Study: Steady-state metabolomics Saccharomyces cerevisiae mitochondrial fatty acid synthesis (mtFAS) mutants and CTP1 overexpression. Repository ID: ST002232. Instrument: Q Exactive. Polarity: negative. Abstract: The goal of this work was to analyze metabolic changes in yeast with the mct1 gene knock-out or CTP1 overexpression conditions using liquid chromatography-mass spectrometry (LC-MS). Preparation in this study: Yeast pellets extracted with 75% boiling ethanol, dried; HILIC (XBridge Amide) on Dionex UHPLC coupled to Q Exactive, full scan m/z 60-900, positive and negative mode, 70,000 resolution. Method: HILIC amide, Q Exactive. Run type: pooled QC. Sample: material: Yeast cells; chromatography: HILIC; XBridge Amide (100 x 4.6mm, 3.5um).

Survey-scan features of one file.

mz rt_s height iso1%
215.094 68 2.2e6 -
93.046 68 1.7e6 -
103.031 68 1.7e6 -
94.030 68 1.6e6 -
114.934 68 1.4e6 -
121.056 68 1.4e6 -
145.041 68 1.2e6 -
82.030 70 7.9e6 -
82.041 70 6.8e6 -
154.041 70 2.3e6 -
234.078 70 1.2e6 -
136.892 70 2.8e6 -
234.820 70 1.9e6 -
281.116 70 1.6e6 -
124.015 71 2.0e6 -
211.099 71 1.1e6 -
141.021 71 4.1e6 -
195.068 71 3.9e6 -
236.094 71 1.9e6 -
263.105 71 1.8e6 -
188.083 71 1.6e6 -
183.031 71 1.6e6 -
168.032 71 1.3e6 -
133.016 72 1.3e6 -
97.005 72 1.3e6 -
82.041 73 7.0e6 -
106.037 73 4.3e6 -
91.034 73 2.4e6 -
137.941 73 1.4e6 -
106.045 73 4.6e6 -
108.021 73 4.5e6 -
135.945 73 3.6e6 -
145.016 73 2.5e6 -
149.055 73 1.5e6 -
117.029 73 1.2e6 -
333.122 73 1.1e6 -
133.041 74 8.4e6 -
82.041 74 7.1e6 -
82.030 74 7.0e6 -
81.046 74 4.5e6 -
191.058 74 3.2e6 -
131.062 74 2.4e6 -
207.089 74 1.2e6 -
152.083 74 1.2e6 -
106.037 74 2.7e6 -
184.071 74 1.4e6 -
319.142 74 1.2e6 -
136.892 74 6.5e6 -
115.031 75 6.1e6 -
129.046 75 2.9e6 -
129.034 75 2.6e6 -
197.058 75 2.5e6 -
106.049 75 1.4e6 -
90.013 75 1.2e6 -
221.058 75 1.2e6 -
188.094 75 7.1e6 -
158.073 75 6.3e6 -
134.073 75 5.8e6 -
174.067 75 5.6e6 -
197.083 75 5.5e6 22
264.100 75 4.1e6 -
170.073 75 3.9e6 -
240.089 75 3.8e6 -
241.084 75 3.7e6 -
176.083 75 3.4e6 -
242.105 75 3.3e6 -
240.100 75 2.8e6 -
282.111 75 2.7e6 -
187.099 75 2.7e6 -
276.100 75 2.6e6 -
296.126 75 2.2e6 -
160.088 75 2.1e6 -
179.094 75 1.8e6 -
244.084 75 1.8e6 -
262.085 75 1.7e6 -
306.111 75 1.5e6 -
271.095 75 1.4e6 -
321.122 75 1.4e6 -
168.057 75 1.4e6 -
256.084 75 1.4e6 -
178.073 75 1.2e6 -
205.110 75 1.2e6 -
346.153 75 1.2e6 -
217.109 75 1.2e6 -
283.095 75 1.2e6 -
250.110 75 1.1e6 -
169.052 76 7.9e6 -
161.047 76 7.4e6 -
177.078 76 7.2e6 -
158.047 76 7.1e6 -
252.100 76 7.0e6 -
108.057 76 6.8e6 -
202.074 76 6.7e6 14
82.041 76 6.7e6 -
211.074 76 6.5e6 -
182.047 76 6.5e6 -
224.094 76 6.0e6 -
228.089 76 5.8e6 -
223.074 76 4.9e6 -
200.058 76 4.8e6 -
188.058 76 4.7e6 -
199.074 76 4.3e6 -
243.100 76 4.2e6 -
181.052 76 4.0e6 -
255.100 76 3.8e6 -
164.047 76 3.6e6 -
226.074 76 3.4e6 -
238.085 76 3.1e6 -
117.046 76 2.9e6 -
213.078 76 2.6e6 -
166.062 76 2.4e6 -
227.069 76 2.3e6 -
280.095 76 2.0e6 -
135.895 76 1.9e6 -
167.036 76 1.9e6 -
185.071 76 1.8e6 -
232.084 76 1.7e6 -
194.047 76 1.7e6 -
209.058 76 1.6e6 -
238.110 76 1.6e6 -
185.058 76 1.5e6 -
211.063 76 1.5e6 -
209.083 76 1.5e6 -
252.090 76 1.5e6 -
114.937 76 1.4e6 -
265.084 76 1.4e6 -
180.032 76 1.3e6 -
95.062 76 1.3e6 -
251.069 76 1.2e6 -
279.100 76 1.2e6 -
189.078 76 8.1e6 13
119.025 76 7.6e6 -
142.041 76 7.4e6 8
214.074 76 6.7e6 -
158.036 76 5.0e6 -
160.063 76 4.3e6 -
199.063 76 4.0e6 -
104.026 76 3.7e6 -
172.052 76 3.7e6 -
185.047 76 3.7e6 -
278.116 76 3.3e6 -
222.079 76 3.2e6 -
249.089 76 3.2e6 -
144.021 76 3.0e6 -
208.063 76 2.8e6 -
235.074 76 2.4e6 -
203.058 76 2.3e6 -
102.010 76 1.9e6 -
134.041 76 1.8e6 -
215.069 76 1.8e6 -
122.056 76 1.6e6 -
219.089 76 1.6e6 -
121.056 76 1.4e6 -
236.069 76 1.3e6 -
128.026 76 1.2e6 -
137.060 76 1.2e6 -
227.105 76 5.9e6 -
138.068 76 4.6e6 -
203.094 76 3.9e6 -
230.105 76 3.6e6 -
218.105 76 2.8e6 -
164.083 76 2.7e6 -
193.073 76 1.7e6 -
284.126 76 1.5e6 -
304.131 76 1.4e6 -
244.120 76 1.3e6 -
344.137 76 1.3e6 -
285.110 76 1.2e6 -
232.120 76 1.2e6 -
212.069 76 1.2e6 -
271.131 76 1.1e6 -
107.062 76 1.1e6 -
82.041 78 6.3e6 -
82.030 78 6.2e6 -
90.013 80 1.2e6 -
101.000 80 1.2e6 -
173.066 81 1.8e6 -
201.098 81 1.2e6 -
82.041 81 7.3e6 -
148.063 81 4.3e6 -
176.094 81 3.0e6 -
187.082 81 1.9e6 -
168.032 82 1.4e6 -
95.025 82 7.3e6 -
143.037 82 7.1e6 -
82.030 82 7.1e6 -
82.041 82 6.6e6 -
136.056 82 1.1e6 -
121.060 82 2.5e6 -
215.105 82 2.5e6 -
293.127 82 2.0e6 -
294.111 82 1.7e6 -
231.100 82 1.4e6 -
134.056 82 1.4e6 -
254.105 82 1.4e6 -
308.126 82 1.3e6 -
277.095 82 1.3e6 -
79.030 83 3.3e6 -
132.021 83 3.2e6 -
135.031 83 2.9e6 -
122.056 83 1.9e6 -
92.014 83 1.6e6 -
140.026 83 1.5e6 -
121.056 83 1.4e6 -
214.093 83 1.4e6 -
143.049 83 1.3e6 -
106.005 83 1.1e6 -
133.057 84 1.5e6 -
81.046 84 4.5e6 -
92.029 84 1.2e6 -
82.030 84 6.4e6 -
82.041 84 6.0e6 -
198.042 84 1.7e6 -
267.111 84 1.2e6 -
106.049 84 1.2e6 -
144.965 85 2.6e6 -
82.041 86 5.8e6 -
130.029 86 1.6e6 -
163.099 86 1.4e6 -
136.892 86 4.5e6 -
142.016 86 1.1e6 -
307.195 87 5.8e6 21
573.208 87 4.0e6 -
332.138 87 1.3e6 -
335.137 87 1.2e6 -
82.041 87 5.1e6 -
351.221 87 2.5e6 22
337.205 87 2.2e6 -
99.020 87 3.1e6 -
101.000 87 1.1e6 -
309.174 88 5.0e6 16
323.190 88 1.6e6 -
367.216 88 1.4e6 -
321.210 88 1.2e6 -
381.232 88 2.1e6 -
137.047 88 1.4e6 -
82.041 88 6.4e6 -
124.015 88 2.5e6 -
121.056 88 1.7e6 -
267.144 89 3.3e6 -
395.247 89 2.3e6 -
279.163 89 3.3e6 -
353.200 89 2.9e6 -
439.273 89 2.1e6 -
397.226 89 1.8e6 -
425.110 89 1.5e6 -
353.216 89 1.5e6 -
118.005 89 2.7e6 -
347.100 90 2.9e6 -
411.242 90 1.1e6 -
136.892 90 5.8e6 -
144.044 90 3.0e6 -
103.018 90 1.8e6 -
170.047 90 5.4e6 -
141.021 90 4.4e6 -
145.016 90 2.2e6 -
114.010 90 1.6e6 -
147.032 91 6.7e6 -
159.031 91 6.5e6 -
106.045 91 4.3e6 -
119.037 91 2.3e6 -
119.045 91 2.2e6 -
156.032 91 1.5e6 -
313.175 91 1.2e6 -
279.111 91 2.1e6 -
335.137 91 1.3e6 -
441.253 91 1.2e6 -
105.034 91 1.2e6 -
82.041 91 6.6e6 -
82.030 91 5.8e6 -
121.028 91 2.9e6 -
121.056 91 1.2e6 -
258.036 92 1.1e6 -
226.085 92 1.9e6 -
285.110 92 1.1e6 -
134.895 92 8.0e6 -
283.111 93 1.5e6 -
307.158 93 1.2e6 -
96.057 94 8.4e6 -
135.068 94 4.9e6 -
190.074 94 4.5e6 -
191.094 94 3.5e6 -
280.132 94 2.3e6 -
110.073 94 2.3e6 -
151.099 94 2.2e6 -
175.099 94 2.1e6 -
199.099 94 2.1e6 -
180.078 94 1.4e6 -
137.084 94 1.3e6 -
323.137 94 1.2e6 -
232.120 94 1.1e6 -
174.079 94 6.4e6 -
239.105 94 6.1e6 12
216.089 94 5.5e6 -
201.078 94 5.0e6 -
81.046 94 4.6e6 -
148.063 94 4.6e6 -
187.074 94 4.5e6 -
204.089 94 3.9e6 -
266.116 94 3.8e6 -
251.105 94 3.7e6 -
146.047 94 3.3e6 -
229.084 94 3.0e6 -
214.110 94 3.0e6 -
253.084 94 2.9e6 -
212.058 94 2.8e6 -
254.116 94 2.6e6 -
267.100 94 2.5e6 -
149.083 94 2.5e6 -
253.121 94 2.4e6 -
226.110 94 2.4e6 -
257.116 94 2.4e6 -
269.116 94 2.4e6 -
250.085 94 2.3e6 -
241.121 94 2.2e6 -
176.058 94 2.1e6 -
123.068 94 2.1e6 -
202.110 94 2.0e6 -
122.073 94 2.0e6 -
290.116 94 1.9e6 -
265.121 94 1.9e6 -
291.111 94 1.8e6 -
179.058 94 1.8e6 -
268.132 94 1.8e6 -
238.074 94 1.7e6 -
215.058 94 1.6e6 -
133.057 94 1.6e6 -
148.071 94 1.6e6 -
190.110 94 1.5e6 -
270.111 94 1.5e6 -
303.111 94 1.5e6 -
218.068 94 1.5e6 -
224.058 94 1.5e6 -
256.095 94 1.3e6 -
307.143 94 1.3e6 -
228.101 94 1.2e6 -
310.142 94 1.2e6 -
229.121 94 1.2e6 -
254.080 94 1.2e6 -
229.073 94 1.2e6 -
266.080 94 1.1e6 -
267.111 94 1.1e6 -
271.095 94 1.1e6 -
242.116 94 1.1e6 -
309.122 94 1.1e6 -
292.132 94 1.7e6 -
292.095 94 1.1e6 -
320.126 94 1.1e6 -
82.041 95 6.3e6 -
82.030 95 6.3e6 -
84.029 95 1.7e6 -
98.036 95 1.1e6 -
96.009 95 1.7e6 -
82.030 96 4.4e6 -
250.145 96 2.5e6 -
136.892 97 5.4e6 -
126.905 97 4.0e6 -
112.986 97 2.4e6 -
162.079 97 7.1e6 -
201.090 97 4.9e6 -
94.041 97 2.5e6 -
239.069 97 2.3e6 -
317.127 97 2.0e6 -
268.132 97 1.9e6 -
319.142 97 1.6e6 -
245.115 97 1.4e6 -
281.127 97 1.3e6 -
331.142 97 1.1e6 -
318.122 97 1.1e6 -
190.082 97 1.1e6 -
82.030 97 6.1e6 -
165.078 97 3.4e6 -
106.045 97 2.9e6 -
110.025 97 1.3e6 -
124.056 98 1.2e6 -
188.047 98 1.1e6 -
172.071 98 2.7e6 -
189.042 98 2.0e6 -
197.047 98 1.5e6 -
216.053 98 1.3e6 -
305.127 99 3.0e6 -
217.073 99 1.8e6 -
230.068 99 1.8e6 -
217.084 99 1.6e6 -
174.031 99 1.4e6 -
231.089 99 1.3e6 -
288.100 99 1.1e6 -
121.056 99 1.3e6 -
106.046 99 1.7e6 -
82.041 100 6.6e6 -
114.937 100 1.1e6 -
97.005 101 1.9e6 -
151.063 101 2.3e6 -
203.069 101 1.2e6 -
149.047 101 7.0e6 -
82.030 101 6.2e6 -
916.603 102 2.4e6 -
195.139 102 1.9e6 -
246.100 102 1.3e6 -
120.021 102 6.3e6 -
